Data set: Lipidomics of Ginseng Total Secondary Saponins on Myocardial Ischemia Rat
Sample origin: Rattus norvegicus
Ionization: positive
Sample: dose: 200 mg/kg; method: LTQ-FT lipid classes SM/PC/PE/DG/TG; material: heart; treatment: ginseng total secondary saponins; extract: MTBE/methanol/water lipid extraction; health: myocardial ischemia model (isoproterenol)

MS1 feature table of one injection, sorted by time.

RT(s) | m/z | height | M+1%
199 | 696.537 | 8.3e3 | -
204 | 809.621 | 7.4e3 | -
204 | 837.653 | 3.6e3 | -
210 | 927.661 | 8.4e3 | -
210 | 453.343 | 3.7e3 | -
226 | 696.537 | 1.8e3 | -
239 | 696.537 | 2.0e3 | -
284 | 809.624 | 1.7e3 | -
285 | 927.661 | 1.5e3 | -
287 | 435.167 | 8.9e3 | -
312 | 809.621 | 1.5e3 | -
326 | 816.585 | 1.2e3 | -
338 | 406.353 | 8.8e3 | 28
342 | 450.378 | 2.4e3 | -
345 | 752.250 | 1.9e3 | -
348 | 820.237 | 1.9e3 | -
349 | 594.160 | 1.5e3 | -
356 | 793.599 | 1.6e3 | -
360 | 748.254 | 2.2e3 | -
362 | 720.223 | 3.6e3 | -
366 | 594.160 | 2.8e3 | -
369 | 793.598 | 2.2e3 | -
370 | 788.211 | 3.1e3 | 45
386 | 663.290 | 8.9e3 | -
386 | 702.496 | 5.9e3 | -
386 | 927.660 | 4.6e3 | -
386 | 685.272 | 4.2e3 | -
386 | 680.316 | 3.8e3 | -
387 | 402.321 | 4.0e3 | -
390 | 680.514 | 6.1e3 | -
392 | 616.402 | 7.4e3 | -
392 | 599.263 | 7.3e3 | -
393 | 572.326 | 4.5e3 | -
394 | 414.321 | 3.0e3 | -
397 | 676.233 | 9.0e3 | -
397 | 792.594 | 7.9e3 | -
398 | 701.493 | 7.0e3 | 54
401 | 617.179 | 3.7e3 | -
404 | 636.336 | 8.1e3 | -
404 | 468.309 | 5.8e3 | -
409 | 440.337 | 4.4e3 | -
410 | 626.254 | 3.6e3 | -
414 | 476.277 | 3.2e3 | -
415 | 927.661 | 4.3e3 | -
419 | 543.328 | 6.6e3 | -
421 | 809.621 | 8.2e3 | -
421 | 594.160 | 5.1e3 | -
421 | 793.599 | 4.7e3 | -
423 | 696.537 | 5.2e3 | -
429 | 597.303 | 5.8e3 | -
430 | 452.277 | 9.5e3 | -
430 | 603.293 | 8.1e3 | -
434 | 664.343 | 8.3e3 | -
437 | 531.269 | 9.3e3 | -
466 | 496.303 | 8.7e3 | -
468 | 528.323 | 7.6e3 | -
489 | 522.315 | 5.7e3 | -
495 | 522.326 | 5.7e3 | -
498 | 522.333 | 5.9e3 | -
499 | 522.391 | 6.3e3 | -
501 | 531.314 | 6.5e3 | -
506 | 480.297 | 4.4e3 | -
517 | 642.212 | 8.8e3 | -
521 | 827.439 | 8.2e3 | -
521 | 484.400 | 5.7e3 | -
523 | 686.236 | 5.2e3 | -
523 | 842.388 | 4.7e3 | -
524 | 791.333 | 6.5e3 | -
524 | 793.596 | 4.5e3 | -
527 | 440.373 | 5.9e3 | -
530 | 496.339 | 3.5e3 | -
534 | 530.345 | 9.0e3 | -
535 | 696.536 | 5.2e3 | -
536 | 809.622 | 7.0e3 | -
536 | 927.661 | 6.9e3 | -
536 | 544.340 | 4.8e3 | -
536 | 841.385 | 6.3e3 | -
546 | 524.331 | 9.5e3 | -
557 | 497.261 | 9.4e3 | -
564 | 486.415 | 5.6e3 | -
566 | 712.245 | 7.7e3 | -
567 | 480.405 | 8.0e3 | -
569 | 545.402 | 6.0e3 | -
570 | 524.452 | 7.1e3 | -
572 | 458.353 | 5.6e3 | -
573 | 631.346 | 8.1e3 | -
574 | 738.226 | 8.0e3 | -
575 | 526.293 | 5.3e3 | -
578 | 713.248 | 2.6e3 | -
580 | 518.322 | 5.4e3 | -
584 | 793.599 | 8.4e3 | -
596 | 456.405 | 8.6e3 | -
597 | 408.308 | 8.7e3 | -
599 | 712.194 | 5.6e3 | -
606 | 425.204 | 1.6e3 | -
607 | 408.308 | 8.3e3 | -
612 | 404.236 | 5.2e3 | -
613 | 536.371 | 4.6e3 | -
615 | 696.537 | 7.4e3 | -
622 | 496.436 | 8.4e3 | -
624 | 502.293 | 6.1e3 | -
624 | 526.292 | 5.6e3 | -
627 | 816.583 | 9.3e3 | -
629 | 734.455 | 6.6e3 | -
634 | 420.259 | 6.8e3 | -
636 | 426.218 | 4.6e3 | -
640 | 990.546 | 9.2e3 | -
640 | 484.436 | 8.7e3 | -
642 | 696.536 | 8.0e3 | -
643 | 966.546 | 8.5e3 | -
646 | 809.621 | 8.9e3 | -
647 | 969.484 | 7.7e3 | -
648 | 559.417 | 9.2e3 | -
653 | 463.318 | 7.3e3 | -
656 | 644.207 | 6.3e3 | -
672 | 524.370 | 6.5e3 | -
835 | 696.537 | 9.2e3 | -
852 | 787.604 | 9.4e3 | -
853 | 686.641 | 8.9e3 | -
857 | 793.556 | 9.3e3 | -
857 | 744.553 | 8.7e3 | -
857 | 813.685 | 3.4e3 | -
858 | 769.556 | 9.2e3 | -
860 | 590.237 | 6.9e3 | -
879 | 881.774 | 7.3e3 | -
887 | 812.604 | 8.9e3 | -
929 | 783.571 | 9.4e3 | -
933 | 792.552 | 8.1e3 | -
968 | 909.729 | 8.2e3 | -
973 | 425.214 | 7.6e3 | -
1002 | 782.568 | 9.4e3 | -
1003 | 811.605 | 7.4e3 | -
1011 | 794.603 | 8.3e3 | -
1011 | 900.802 | 5.1e3 | -
1012 | 812.655 | 8.5e3 | -
1031 | 794.600 | 8.7e3 | -
1043 | 866.816 | 9.2e3 | -
1044 | 811.604 | 8.4e3 | -
1048 | 590.237 | 6.4e3 | -
1048 | 768.552 | 6.2e3 | -
1052 | 413.266 | 6.9e3 | -
1054 | 681.516 | 5.9e3 | -
1054 | 811.603 | 4.7e3 | -
1055 | 441.188 | 8.7e3 | -
1056 | 813.657 | 4.8e3 | -
1058 | 680.479 | 3.8e3 | -
1059 | 792.552 | 8.0e3 | -
1060 | 928.665 | 7.5e3 | -
1066 | 905.679 | 7.2e3 | -
1068 | 878.818 | 4.8e3 | -
1070 | 813.657 | 3.4e3 | -
1073 | 794.601 | 6.7e3 | -
1077 | 928.664 | 6.7e3 | -
1080 | 816.581 | 5.1e3 | -
1081 | 792.556 | 4.7e3 | -
1086 | 876.801 | 5.8e3 | -
1087 | 803.542 | 7.7e3 | -
1087 | 768.552 | 5.7e3 | -
1096 | 905.679 | 7.2e3 | -
1101 | 794.601 | 5.8e3 | -
1101 | 590.236 | 5.2e3 | -
1101 | 792.551 | 4.0e3 | -
1103 | 803.542 | 6.0e3 | -
1103 | 786.600 | 5.5e3 | -
1104 | 812.654 | 9.3e3 | -
1107 | 697.541 | 3.2e3 | -
1110 | 928.665 | 5.2e3 | -
1111 | 986.910 | 8.2e3 | 50
1119 | 794.602 | 6.4e3 | -
1121 | 816.584 | 5.7e3 | -
1124 | 803.542 | 9.4e3 | -
1124 | 812.655 | 6.6e3 | -
1125 | 681.518 | 6.7e3 | -
1131 | 792.551 | 3.0e3 | -
1142 | 812.655 | 7.2e3 | -
1144 | 681.518 | 5.9e3 | -
1145 | 590.237 | 5.4e3 | -
1145 | 717.466 | 2.6e3 | -
1147 | 679.490 | 3.4e3 | -
1161 | 792.552 | 3.3e3 | -
1168 | 905.679 | 6.3e3 | -
1168 | 813.657 | 4.2e3 | -
1168 | 815.489 | 3.5e3 | -
1178 | 794.602 | 4.7e3 | -
1180 | 810.599 | 6.0e3 | -
1188 | 815.491 | 3.4e3 | -
1189 | 426.217 | 5.1e3 | -
1195 | 590.237 | 7.6e3 | -
1195 | 794.601 | 5.8e3 | -
1205 | 717.466 | 5.4e3 | -
1208 | 804.545 | 3.4e3 | -
1212 | 812.653 | 5.7e3 | -
1215 | 792.554 | 3.4e3 | -
1217 | 681.518 | 5.3e3 | -
1217 | 426.218 | 3.3e3 | -
1221 | 810.599 | 4.8e3 | -
1225 | 905.679 | 3.7e3 | -
1229 | 454.293 | 5.2e3 | -
1229 | 906.685 | 4.2e3 | -
1239 | 792.545 | 2.6e3 | -
